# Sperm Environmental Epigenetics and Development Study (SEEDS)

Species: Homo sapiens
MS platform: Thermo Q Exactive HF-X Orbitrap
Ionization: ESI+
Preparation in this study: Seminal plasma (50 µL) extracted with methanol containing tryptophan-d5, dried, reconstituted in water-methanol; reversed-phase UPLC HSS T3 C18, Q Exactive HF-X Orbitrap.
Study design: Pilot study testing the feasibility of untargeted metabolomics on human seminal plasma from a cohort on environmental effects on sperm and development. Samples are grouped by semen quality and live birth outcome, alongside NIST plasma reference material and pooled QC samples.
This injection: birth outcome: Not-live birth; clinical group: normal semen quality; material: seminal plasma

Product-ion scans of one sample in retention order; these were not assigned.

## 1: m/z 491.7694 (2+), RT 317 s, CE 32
116.071 999
491.769 470
129.102 397
84.081 215
70.065 195
867.467 171
420.241 164
86.097 129
434.237 118
240.135 97
868.457 72
229.155 66
754.385 60
84.044 59

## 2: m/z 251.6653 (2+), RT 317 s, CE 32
86.097 999
206.980 751
236.990 570
138.053 567
129.102 538
188.971 372
84.080 321
218.980 298
154.084 287
235.099 201
240.136 195
98.985 193
118.089 179
62.682 176

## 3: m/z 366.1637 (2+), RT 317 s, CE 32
433.203 999
154.050 982
84.044 894
72.081 677
102.055 591
70.065 393
235.109 357
542.260 338
148.061 303
112.087 265
130.050 252
207.112 231
415.192 199
98.096 187

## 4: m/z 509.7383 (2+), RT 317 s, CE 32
129.102 999
102.055 977
72.081 943
84.045 914
509.738 658
259.092 587
355.162 536
130.050 443
84.081 350
760.387 344
361.209 337
240.133 315
110.071 295
239.150 268

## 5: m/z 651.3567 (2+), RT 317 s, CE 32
129.102 999
110.072 990
185.165 955
201.123 524
755.598 501
101.071 429
147.076 403
130.050 395
755.344 384
136.075 367
213.160 362
755.856 357
102.055 292
131.082 265

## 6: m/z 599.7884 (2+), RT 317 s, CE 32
110.071 999
599.788 830
477.731 655
86.097 331
478.233 270
130.050 270
136.076 240
147.076 237
84.044 227
129.102 209
694.286 207
694.619 184
84.081 172
387.194 156

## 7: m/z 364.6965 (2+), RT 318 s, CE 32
364.697 999
313.181 859
84.081 300
313.685 300
129.104 255
147.046 205
110.072 192
290.179 171
112.113 162
129.140 162
123.044 144
355.688 144
70.066 124
196.133 124

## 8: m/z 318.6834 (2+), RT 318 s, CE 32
318.684 999
295.682 422
130.050 341
246.155 188
110.071 185
84.044 179
269.159 159
309.679 134
255.161 130
296.182 123
232.159 116
246.655 77
454.267 76
156.076 76

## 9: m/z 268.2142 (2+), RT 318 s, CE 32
268.214 999
259.703 416
112.112 316
250.697 307
84.081 288
58.065 211
129.139 182
251.034 137
81.070 125
260.200 113
260.707 113
136.061 107
72.259 91

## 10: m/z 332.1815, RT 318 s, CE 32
72.081 999
233.112 558
215.105 506
84.081 343
135.058 319

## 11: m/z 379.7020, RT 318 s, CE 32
129.102 999
84.081 926
110.072 910
276.196 793
84.045 741
313.185 618

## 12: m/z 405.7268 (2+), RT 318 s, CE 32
201.124 999
110.071 806
229.097 506
86.097 381
294.116 343
405.726 329
211.083 316
136.077 302
129.101 283
84.045 229
137.080 222
84.081 185
227.138 175
156.078 165

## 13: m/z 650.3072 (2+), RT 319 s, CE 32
110.072 999
147.077 743
105.066 603
130.050 532
129.102 459
136.076 414
866.373 407
185.165 377
216.098 324
866.883 286
181.061 251
101.071 220
195.086 209
631.942 204

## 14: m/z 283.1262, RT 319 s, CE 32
283.123 999
152.032 507
268.981 491
154.085 292
265.117 179
84.080 166
267.000 158

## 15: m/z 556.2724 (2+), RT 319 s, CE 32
556.273 999
187.108 774
110.071 614
201.124 493
156.077 373
215.103 304
84.044 260
449.225 197
86.096 191
798.375 183
130.050 159
147.076 139
897.440 135
84.081 121

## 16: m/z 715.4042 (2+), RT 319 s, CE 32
715.406 999
129.102 474
706.893 398
706.407 285
707.380 172
147.076 144
240.135 100
130.050 85
731.400 83
216.099 82
110.072 77
186.123 73
642.370 72
260.162 66

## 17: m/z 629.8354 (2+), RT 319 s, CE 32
607.841 999
129.102 782
608.340 531
147.077 366
130.050 313
110.072 303
599.330 283
729.650 277
717.644 250
729.986 227
717.977 211
173.128 193
183.114 190
201.122 180

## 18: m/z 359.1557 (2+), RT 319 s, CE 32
433.203 999
72.081 609
84.044 534
88.040 480
110.071 419
152.071 389
102.055 329
86.096 312
70.065 304
257.113 284
129.102 275
239.102 254
130.049 245
215.684 241

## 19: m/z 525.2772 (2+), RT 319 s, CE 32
110.072 999
129.102 510
136.076 489
105.066 424
622.330 412
156.077 405
86.096 405
84.045 371
84.081 326
216.097 322
622.662 254
622.003 204
101.071 196
181.061 185

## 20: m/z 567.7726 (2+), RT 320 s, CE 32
110.071 999
545.776 844
156.077 792
86.097 538
129.102 362
84.081 317
84.044 285
136.075 246
546.275 242
229.116 211
498.736 186
130.050 180
147.077 167
102.054 141

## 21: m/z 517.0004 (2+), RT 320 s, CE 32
86.096 999
110.071 943
129.102 680
173.129 661
84.044 503
84.080 466
425.067 401
471.073 380
499.069 316
130.050 315
72.081 303
584.600 299
609.264 267
360.038 249

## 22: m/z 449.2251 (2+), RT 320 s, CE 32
449.226 999
110.072 477
72.081 474
156.077 347
182.083 171
201.124 156
136.076 134
335.173 102
84.081 100
86.097 96
84.045 93
669.322 86
229.120 75
742.382 68

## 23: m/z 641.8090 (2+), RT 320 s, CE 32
745.865 999
745.606 926
185.165 812
718.101 709
750.117 644
110.072 496
778.387 372
129.102 301
741.357 299
766.704 281
101.071 278
213.159 268
957.124 252
799.723 234

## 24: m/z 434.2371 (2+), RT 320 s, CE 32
201.123 999
110.071 511
536.248 505
86.096 305
88.039 189
536.749 173
421.713 171
156.102 165
129.103 156
84.081 146
527.738 143
253.092 89
527.256 89
422.210 80

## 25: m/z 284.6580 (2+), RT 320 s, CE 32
86.096 999
156.077 825
110.071 336
455.225 214
340.198 91
269.159 60
159.078 55
201.123 51
183.113 48
229.119 47
157.080 39
187.071 38
284.660 36
456.228 34

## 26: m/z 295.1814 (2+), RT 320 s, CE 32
129.102 999
74.060 771
84.044 504
72.081 393
240.134 358
118.086 290
84.081 266
295.181 239
56.050 223
86.096 213
203.103 204
359.269 182
371.229 167
488.312 132

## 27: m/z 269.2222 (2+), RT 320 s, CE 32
269.220 999
128.113 853
112.112 819
84.081 728
260.710 564
260.213 484
251.706 401
98.096 384
58.065 365
129.139 363
119.600 345
81.070 275
72.045 274
251.206 265

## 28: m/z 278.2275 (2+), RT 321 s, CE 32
129.139 999
112.112 689
84.081 679
128.113 639
205.988 515
203.223 499
119.600 414
136.076 388
116.071 382
269.222 344
260.219 337
72.937 316
98.097 282
58.066 253

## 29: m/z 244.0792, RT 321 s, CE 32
244.077 999
229.931 102
198.114 86
226.068 73
181.916 55
85.028 52
185.909 51
215.960 49
142.051 48
203.918 42
183.912 40
181.957 30
84.961 30

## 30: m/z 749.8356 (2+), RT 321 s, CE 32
745.859 999
746.113 609
110.071 528
745.603 433
136.076 420
741.341 283
129.102 268
746.364 187
147.077 183
692.856 164
130.050 145
741.615 116
140.071 111
241.082 107
